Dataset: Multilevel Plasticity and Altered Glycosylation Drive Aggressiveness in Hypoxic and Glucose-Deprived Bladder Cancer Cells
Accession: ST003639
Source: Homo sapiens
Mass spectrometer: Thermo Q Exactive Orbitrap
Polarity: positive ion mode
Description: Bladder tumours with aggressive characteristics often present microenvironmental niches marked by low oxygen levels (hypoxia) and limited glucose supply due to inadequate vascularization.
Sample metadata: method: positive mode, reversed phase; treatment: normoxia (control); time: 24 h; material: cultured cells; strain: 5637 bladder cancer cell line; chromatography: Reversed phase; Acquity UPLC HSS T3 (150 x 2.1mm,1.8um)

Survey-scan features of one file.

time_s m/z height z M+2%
215 169.0859 1.0e5 - -
215 105.0339 8.1e4 - -
215 225.1095 8.0e4 - -
215 295.9682 5.7e4 - -
216 181.0859 3.0e5 - -
216 149.0598 1.8e5 - -
216 159.0327 1.3e5 - -
216 151.0467 1.3e5 - -
216 164.1150 6.9e4 - -
216 164.1264 6.6e4 - -
216 102.0629 6.3e4 - -
216 122.0684 6.1e4 - -
217 244.2270 1.8e5 - -
217 203.0589 6.8e4 - -
219 259.8938 3.3e5 - -
219 141.9133 6.3e4 - -
220 164.1070 1.1e5 - -
220 166.0225 8.1e4 - -
220 124.0760 6.6e4 - -
220 129.0533 6.2e4 - -
220 173.9293 6.0e4 - -
221 171.0345 1.6e5 - -
221 233.9665 9.1e4 - -
223 108.0009 7.8e4 - -
223 462.1461 7.4e4 - -
223 127.0214 7.3e4 - -
223 215.1641 5.9e4 - -
224 82.0658 1.9e5 - -
224 195.1743 7.6e4 - -
224 109.0764 6.4e4 - -
225 286.8917 3.6e5 - -
225 246.9462 2.8e5 - -
225 255.9385 2.0e5 - -
225 181.1699 1.9e5 - -
225 285.8937 1.4e5 - -
225 281.9530 1.2e5 - -
225 268.0629 1.1e5 - -
225 298.9251 9.7e4 - -
225 169.0458 7.8e4 - -
225 162.0995 6.9e4 - -
225 445.1199 6.6e4 - -
225 288.9063 6.5e4 - -
226 113.9597 1.5e5 - -
226 124.1123 1.4e5 - -
226 258.8968 1.0e5 - -
226 98.5158 1.0e5 - -
226 178.1589 9.3e4 - -
226 113.9703 8.9e4 - -
226 528.4983 8.5e4 - -
227 199.1302 3.1e5 - -
227 177.1484 2.7e5 - -
227 121.0287 1.8e5 - -
227 215.1253 7.8e4 - -
229 154.9837 1.2e5 - -
229 143.0337 9.3e4 - -
229 177.9576 7.2e4 - -
229 115.9578 6.9e4 - -
230 101.0966 1.0e5 - -
230 213.1485 9.7e4 - -
230 159.1167 8.4e4 - -
230 232.9283 5.9e4 - -
231 136.0259 2.0e5 - -
231 177.1274 2.0e5 - -
231 98.5156 1.1e5 - -
231 127.9818 9.1e4 - -
231 204.0003 7.7e4 - -
231 130.0434 6.6e4 - -
231 157.9738 6.0e4 - -
232 325.9204 1.2e5 - -
232 153.9982 7.5e4 - -
232 190.1226 6.9e4 - -
232 104.0091 6.6e4 - -
232 261.8876 6.2e4 - -
234 205.0172 6.1e4 - -
234 193.1223 5.9e4 - -
235 297.9255 1.8e5 - -
235 136.0382 1.4e5 - -
235 136.0049 1.2e5 - -
235 113.9770 1.1e5 - -
235 113.9512 9.9e4 - -
235 143.0454 9.3e4 - -
235 141.1272 7.1e4 - -
235 217.0468 6.8e4 - -
235 498.4598 5.7e4 - -
235 199.1804 5.6e4 - -
236 121.0288 1.8e5 - -
236 318.8863 1.1e5 - -
236 163.4909 8.2e4 - -
236 168.9804 6.9e4 - -
237 200.1645 1.9e5 - -
237 222.1464 1.3e5 - -
237 290.2686 1.3e5 - -
237 309.9479 8.6e4 - -
237 155.0106 8.6e4 - -
237 295.9683 7.2e4 - -
239 216.1957 3.5e5 - -
239 215.9933 2.1e5 - -
239 154.9383 1.7e5 - -
239 221.0168 1.6e5 - -
239 142.9940 1.1e5 - -
239 125.9487 8.9e4 - -
239 98.5156 8.4e4 - -
239 182.9191 8.3e4 - -
239 98.4864 7.8e4 - -
239 74.0329 7.8e4 - -
239 200.0828 7.6e4 - -
239 240.0476 7.1e4 - -
239 445.1196 6.7e4 - -
239 379.0836 6.6e4 - -
239 164.1264 6.4e4 - -
240 129.9792 2.9e5 - -
240 111.9848 2.7e5 - -
240 113.9600 1.5e5 - -
240 285.1671 1.3e5 - -
240 182.9767 8.5e4 - -
240 169.0458 7.6e4 - -
240 125.9815 6.9e4 - -
240 213.9829 6.7e4 - -
240 216.1746 6.2e4 - -
241 113.0964 1.8e5 - -
241 179.9855 9.5e4 - -
241 128.5140 9.2e4 - -
241 302.9138 7.1e4 - -
241 401.8739 7.0e4 - -
242 218.1387 1.8e5 - -
242 113.9973 1.7e5 - -
242 201.1122 1.6e5 - -
242 155.0429 1.4e5 - -
242 156.1383 1.0e5 - -
242 125.9912 8.5e4 - -
242 156.9943 7.2e4 - -
244 142.9763 3.1e5 - -
244 174.0918 1.5e5 - -
244 289.9267 7.4e4 - -
244 172.9966 6.9e4 - -
246 177.0910 7.5e4 - -
246 219.1127 6.9e4 - -
246 117.9598 6.3e4 - -
247 153.0328 3.0e5 - -
247 136.0171 1.7e5 - -
247 74.5313 1.0e5 - -
247 110.0604 9.3e4 - -
247 209.1536 7.5e4 - -
247 190.1225 6.8e4 - -
247 153.0544 6.3e4 - -
247 89.4848 5.5e4 - -
247 182.9784 5.5e4 - -
249 217.0384 2.3e5 - -
249 253.0632 1.9e5 - -
249 108.0448 5.8e4 - -
250 204.1383 2.2e5 - -
250 121.0288 1.9e5 - -
250 120.5278 1.3e5 - -
250 204.1020 1.1e5 - -
250 151.0965 7.9e4 - -
250 165.0508 6.6e4 - -
250 249.1847 6.5e4 - -
250 281.0945 6.4e4 - -
251 100.0148 1.4e5 - -
251 326.9204 1.3e5 - -
251 219.9724 9.4e4 - -
251 246.2216 9.0e4 - -
251 193.1587 7.3e4 - -
251 109.0110 7.2e4 - -
252 108.0009 9.6e4 - -
252 162.9737 9.4e4 - -
252 204.0003 7.4e4 - -
252 178.9459 7.3e4 - -
252 199.1804 6.7e4 - -
252 191.9776 5.8e4 - -
254 155.0410 1.6e5 - -
254 110.0512 1.1e5 - -
254 126.0241 8.7e4 - -
254 101.9847 7.7e4 - -
254 117.0912 7.4e4 - -
254 102.0622 6.6e4 - -
254 206.1175 5.5e4 - -
255 194.9661 1.6e5 - -
255 223.9884 1.3e5 - -
255 199.0293 8.2e4 - -
255 229.8928 7.1e4 - -
256 152.0329 1.4e5 - -
256 296.9712 9.5e4 - -
256 186.2216 7.8e4 - -
256 213.9828 7.3e4 - -
256 179.1431 6.3e4 - -
256 184.9893 5.8e4 - -
257 113.9703 3.5e5 - -
257 161.0502 1.9e5 - -
257 191.1038 1.2e5 - -
257 124.0759 5.8e4 - -
259 133.1013 3.5e5 - -
259 317.1147 3.3e5 - -
259 136.0635 2.3e5 - -
259 154.9992 1.7e5 - -
259 154.9966 1.6e5 - -
259 135.9807 1.5e5 - -
259 269.9210 1.3e5 - -
259 113.9326 1.2e5 - -
259 154.9405 9.9e4 - -
